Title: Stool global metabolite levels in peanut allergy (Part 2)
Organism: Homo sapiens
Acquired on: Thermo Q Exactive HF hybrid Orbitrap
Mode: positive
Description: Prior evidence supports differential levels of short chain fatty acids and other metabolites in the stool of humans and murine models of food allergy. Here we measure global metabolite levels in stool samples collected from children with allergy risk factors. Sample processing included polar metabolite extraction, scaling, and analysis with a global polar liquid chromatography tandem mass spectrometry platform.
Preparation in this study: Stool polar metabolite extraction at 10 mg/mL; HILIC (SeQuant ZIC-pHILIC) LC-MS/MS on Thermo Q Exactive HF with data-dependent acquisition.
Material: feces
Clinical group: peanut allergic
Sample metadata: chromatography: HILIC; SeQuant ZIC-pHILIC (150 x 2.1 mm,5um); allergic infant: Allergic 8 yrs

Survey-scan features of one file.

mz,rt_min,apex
222.0804,7.23,1.1e5
171.1132,7.25,4.8e5
260.1138,7.25,4.5e5
182.1028,7.25,2.6e5
234.0981,7.25,2.5e5
186.1125,7.25,2.3e5
337.1482,7.25,2.1e5
256.0827,7.25,1.7e5
277.1156,7.25,1.7e5
315.1637,7.25,1.5e5
155.0455,7.25,1.4e5
239.1380,7.25,1.2e5
282.0966,7.25,1.2e5
303.1645,7.25,1.2e5
198.1127,7.25,1.1e5
227.1276,7.25,1.1e5
243.0753,7.25,1.0e5
299.1597,7.25,9.8e4
481.1918,7.27,3.5e5
476.2317,7.27,3.3e5
259.1277,7.27,1.8e5
130.0867,7.27,1.8e5
148.0608,7.27,1.6e5
315.1667,7.27,1.6e5
133.0865,7.27,1.5e5
263.1588,7.27,1.3e5
243.0775,7.27,1.2e5
333.1175,7.27,9.6e4
259.0801,7.27,9.5e4
329.0861,7.27,9.1e4
228.0971,7.29,4.0e5
237.1242,7.29,4.0e5
205.1186,7.29,2.3e5
214.0911,7.29,1.3e5
282.0942,7.29,1.0e5
234.0781,7.29,9.8e4
184.0973,7.31,4.8e5
216.0870,7.31,4.0e5
139.0181,7.31,3.3e5
186.1130,7.31,3.2e5
208.1183,7.31,3.1e5
227.1396,7.31,2.8e5
132.0659,7.31,2.7e5
245.1143,7.31,1.9e5
206.0667,7.31,1.5e5
202.0714,7.31,1.4e5
124.0397,7.31,1.0e5
260.1118,7.33,4.4e5
228.0982,7.33,4.4e5
237.1226,7.33,4.3e5
227.1382,7.33,2.6e5
277.1173,7.33,2.1e5
176.1285,7.33,1.6e5
259.1300,7.33,1.5e5
205.1272,7.33,1.5e5
211.0721,7.33,1.3e5
301.0909,7.33,1.2e5
263.1613,7.35,1.5e5
159.0091,7.35,1.3e5
165.0763,7.37,3.7e5
196.0973,7.37,3.3e5
198.0765,7.37,2.5e5
100.0763,7.37,2.1e5
240.1241,7.37,2.0e5
167.0377,7.37,1.8e5
162.0587,7.37,1.1e5
310.1380,7.37,1.1e5
333.1142,7.37,1.0e5
210.1336,7.37,1.0e5
139.0981,7.40,4.9e5
175.1233,7.40,1.7e5
151.0970,7.40,1.3e5
182.0816,7.42,1.2e5
217.1540,7.44,2.5e5
167.0920,7.44,1.7e5
239.1119,7.44,9.9e4
238.1542,7.44,9.9e4
217.1555,7.46,2.4e5
208.1185,7.46,2.3e5
245.1121,7.46,1.9e5
185.0815,7.46,1.2e5
148.0972,7.46,9.7e4
270.1170,7.48,3.6e5
257.1485,7.48,2.3e5
309.1823,7.48,2.2e5
325.1374,7.48,1.7e5
294.1559,7.48,1.4e5
73.0292,7.48,1.0e5
429.2036,7.48,1.0e5
139.0758,7.48,9.3e4
286.1408,7.50,4.5e5
182.0677,7.50,4.4e5
270.1194,7.50,3.8e5
156.0772,7.50,3.6e5
309.1791,7.50,2.7e5
257.1506,7.50,2.5e5
166.0716,7.50,2.1e5
331.0981,7.50,1.5e5
199.0720,7.50,1.1e5
268.1388,7.50,1.1e5
